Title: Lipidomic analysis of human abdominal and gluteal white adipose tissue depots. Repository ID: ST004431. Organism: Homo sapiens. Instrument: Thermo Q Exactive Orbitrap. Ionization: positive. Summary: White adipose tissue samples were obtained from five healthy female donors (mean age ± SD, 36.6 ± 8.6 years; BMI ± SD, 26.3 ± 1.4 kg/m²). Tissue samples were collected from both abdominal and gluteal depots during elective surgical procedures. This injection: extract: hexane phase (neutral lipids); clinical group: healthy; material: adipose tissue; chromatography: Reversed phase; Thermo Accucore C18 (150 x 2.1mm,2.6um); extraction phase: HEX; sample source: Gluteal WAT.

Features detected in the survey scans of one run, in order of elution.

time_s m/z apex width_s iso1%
635 446.8890 9.4e4 96 -
635 268.1995 9.0e4 432 -
638 753.4242 1.6e6 11 44
638 736.5432 1.6e6 19 48
638 607.3916 1.3e6 13 -
638 752.5383 1.1e6 19 55
638 721.5079 8.7e5 16 -
638 745.4922 8.5e5 16 51
638 706.4950 7.0e5 13 51
638 770.4153 5.5e5 11 -
638 821.4100 5.3e5 13 -
638 743.3936 4.3e5 11 -
638 563.4676 3.9e5 11 -
638 648.4294 3.1e5 13 -
638 1045.6497 2.9e5 19 75
638 792.6054 2.4e5 16 -
638 823.7592 2.1e5 399 69
638 670.4110 2.0e5 16 -
638 751.5536 1.9e5 19 -
638 600.4683 1.8e5 56 -
638 383.3159 1.7e5 19 -
638 720.5140 1.7e5 11 -
638 668.6203 1.5e5 21 -
638 411.1727 1.3e5 29 -
638 304.1550 9.9e4 419 -
640 722.5297 1.5e6 19 -
640 731.4922 1.1e6 16 65
640 708.5764 4.3e5 19 -
640 388.2549 1.4e5 796 -
640 253.1804 1.2e5 397 -
640 464.8957 1.2e5 558 -
640 342.3738 1.1e5 273 -
643 835.5245 5.0e5 19 62
643 1075.7124 4.7e5 21 65
643 355.0703 3.4e5 16 -
643 516.3920 1.3e5 454 -
643 299.2223 1.1e5 144 -
646 564.4997 7.0e5 11 -
646 547.4732 6.7e5 13 41
646 722.5020 3.5e5 24 -
646 593.4431 1.9e5 337 -
646 439.8170 1.0e5 118 -
646 558.4027 9.4e4 72 -
648 582.5102 1.5e6 24 -
648 613.4814 1.2e6 16 49
648 587.4660 8.9e5 13 44
648 629.4563 3.7e5 14 -
648 337.2740 1.5e5 32 -
648 505.3914 1.4e5 255 -
648 528.4996 8.6e4 22 -
651 385.8737 9.8e4 78 -
651 500.3959 7.8e4 126 -
651 284.8704 7.7e4 70 -
654 522.5254 3.2e5 11 -
654 637.4697 1.7e5 319 -
654 288.2538 8.9e4 161 -
654 786.6022 8.0e4 13 -
656 511.4735 8.9e4 19 -
656 518.4581 7.8e4 19 -
656 439.8727 7.1e4 22 -
656 746.5648 6.7e4 51 -
659 550.2188 4.9e5 13 48
659 290.8671 1.3e5 161 -
659 429.2614 8.1e4 48 -
659 385.1548 7.7e4 46 -
659 306.2433 6.2e4 24 -
662 634.5421 1.6e6 22 42
662 639.4974 8.3e5 22 35
662 655.4718 2.1e5 16 -
662 305.9127 8.0e4 62 -
662 552.4320 6.9e4 16 -
662 341.2690 6.0e4 16 -
664 447.3840 1.0e5 78 -
667 598.5057 7.3e5 19 46
667 603.4610 4.7e5 19 34
667 546.4562 3.5e5 16 -
667 540.3946 2.4e5 13 -
667 368.8834 1.7e5 662 -
667 619.4352 1.1e5 13 -
667 395.2889 9.9e4 56 -
667 760.5852 8.4e4 19 -
667 267.2325 6.6e4 13 -
670 550.4181 1.2e5 123 -
670 734.5706 9.9e4 16 -
670 337.2357 7.3e4 43 -
670 424.2035 7.2e4 61 -
670 452.2350 6.9e4 43 -
673 538.5208 5.8e5 13 38
673 560.5026 4.4e5 11 -
673 520.5101 2.0e5 11 -
673 551.4261 1.3e5 13 -
673 426.8425 8.7e4 78 -
673 684.5805 7.3e4 16 -
673 532.3871 6.9e4 27 -
673 400.1825 6.4e4 46 -
673 513.4203 6.4e4 40 -
675 349.0608 7.9e4 67 -
675 301.2937 7.3e4 43 -
675 363.3111 6.1e4 19 -
678 624.5216 8.9e5 13 43
